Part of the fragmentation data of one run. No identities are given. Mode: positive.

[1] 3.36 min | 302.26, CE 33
162.97 7
180.16 4
231.14 4
245.23 2
249.16 3
267.03 3
285.03 100

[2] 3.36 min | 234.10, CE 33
217.05 100

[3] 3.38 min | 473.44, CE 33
163.04 100
164.08 9
375.33 6

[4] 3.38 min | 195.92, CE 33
163.07 13
163.96 100
177.08 8
178.09 5
179.04 2
181.73 4

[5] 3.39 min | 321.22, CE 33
163.93 3
182.08 100
302.88 12

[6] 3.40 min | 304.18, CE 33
198.55 3
199.22 12
285.28 3
286.82 100

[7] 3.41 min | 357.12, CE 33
137.00 2
289.10 2
307.31 6
309.28 5
321.23 96
327.15 26
339.14 100

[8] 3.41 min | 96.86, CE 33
68.89 1
96.88 100

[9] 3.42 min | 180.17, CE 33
131.90 10
133.04 55
133.98 63
134.96 9
145.02 4
146.91 3
148.01 6
151.10 3
152.04 2
161.07 9
162.11 21
163.13 100
180.05 2

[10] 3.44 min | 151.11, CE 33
122.04 2
122.97 100
123.93 22
151.09 25

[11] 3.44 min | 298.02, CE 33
165.07 11
236.93 3
261.12 2
262.96 100
265.06 4
266.10 10
279.27 13
280.08 10
280.86 81
283.21 3
283.94 3

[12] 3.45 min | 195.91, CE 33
163.25 21
163.99 100
176.99 8
177.95 5
179.02 3
181.81 5

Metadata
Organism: Nicotiana tabacum
Material: leaf
Method: LC-MS positive ion mode, Thermo LTQ
Strain: White Burley
Project: M-CMV infected Nicotiana tabacum
